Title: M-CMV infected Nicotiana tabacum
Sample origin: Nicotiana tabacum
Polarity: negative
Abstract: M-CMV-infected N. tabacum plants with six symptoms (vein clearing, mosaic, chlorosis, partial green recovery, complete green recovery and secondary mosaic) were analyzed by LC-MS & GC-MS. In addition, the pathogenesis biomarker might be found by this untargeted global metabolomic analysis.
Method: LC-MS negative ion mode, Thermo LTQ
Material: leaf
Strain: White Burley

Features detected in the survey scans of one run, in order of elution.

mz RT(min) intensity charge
268.4 5.19 2.7e3 -
463.4 5.19 2.0e3 -
148.1 5.19 1.7e3 -
490.5 5.19 1.7e3 -
441.4 5.19 1.4e3 -
128.2 5.19 9.5e2 -
694.5 5.19 8.2e2 -
264.4 5.20 5.3e3 -
461.4 5.20 4.6e3 1
396.5 5.20 3.8e3 -
144.2 5.20 2.1e3 -
840.4 5.20 1.2e3 -
691.4 5.21 3.8e3 1
290.4 5.21 2.4e3 -
921.6 5.21 2.4e3 -
308.4 5.21 1.9e3 -
727.7 5.21 1.5e3 -
565.4 5.21 1.5e3 -
416.4 5.21 1.4e3 -
458.5 5.21 1.4e3 -
625.4 5.21 1.3e3 -
479.4 5.21 1.2e3 -
430.3 5.21 9.4e2 -
603.5 5.21 9.3e2 -
126.1 5.21 9.2e2 -
755.4 5.21 7.4e2 -
395.4 5.21 4.9e3 -
193.3 5.21 4.1e3 -
455.5 5.21 3.1e3 -
695.6 5.21 2.9e3 1
412.5 5.21 2.6e3 -
358.3 5.21 2.6e3 -
181.1 5.21 1.6e3 -
407.3 5.21 1.5e3 -
715.5 5.21 1.3e3 -
452.5 5.21 1.1e3 -
289.4 5.21 1.0e3 -
545.5 5.21 1.0e3 -
468.4 5.21 9.8e2 -
570.4 5.21 9.2e2 -
512.4 5.21 8.3e2 -
577.3 5.21 7.7e2 -
924.6 5.21 7.2e2 -
661.8 5.21 7.1e2 -
394.4 5.22 2.8e3 -
885.3 5.22 1.6e3 -
852.3 5.22 1.1e3 -
575.4 5.22 1.1e3 -
796.4 5.22 1.0e3 -
797.6 5.22 9.5e2 -
320.5 5.23 4.2e3 -
369.5 5.23 3.9e3 -
787.7 5.23 2.4e3 -
793.6 5.23 1.9e3 -
354.5 5.23 1.7e3 -
432.4 5.23 1.5e3 -
880.0 5.23 1.3e3 -
450.5 5.23 1.2e3 -
886.7 5.23 1.0e3 -
656.4 5.23 1.0e3 -
496.4 5.23 8.9e2 -
709.6 5.24 4.4e3 1
221.3 5.24 2.6e3 -
643.1 5.24 2.6e3 -
807.7 5.24 2.4e3 -
902.1 5.24 2.4e3 -
828.5 5.24 2.0e3 -
666.6 5.24 1.9e3 -
538.4 5.24 1.8e3 -
444.8 5.24 1.6e3 -
510.2 5.24 1.4e3 -
578.5 5.24 1.3e3 -
508.8 5.24 1.3e3 -
733.4 5.24 1.2e3 -
364.3 5.24 1.1e3 -
887.3 5.24 9.8e2 -
686.6 5.24 9.1e2 -
754.6 5.24 8.8e2 -
752.7 5.24 8.2e2 -
657.2 5.24 4.3e3 1
399.3 5.24 4.1e3 1
632.6 5.24 3.1e3 -
683.6 5.24 2.8e3 -
178.4 5.24 2.1e3 -
684.5 5.24 2.1e3 -
680.8 5.24 2.1e3 -
453.3 5.24 2.1e3 -
465.4 5.24 1.9e3 -
384.5 5.24 1.9e3 -
511.5 5.24 1.7e3 -
726.8 5.24 1.5e3 -
310.5 5.24 1.5e3 -
723.5 5.24 1.4e3 -
230.1 5.24 9.3e2 -
841.6 5.25 3.2e3 -
415.3 5.25 2.9e3 -
830.5 5.25 2.4e3 -
648.0 5.25 1.9e3 -
676.5 5.25 1.3e3 -
130.1 5.25 1.1e3 -
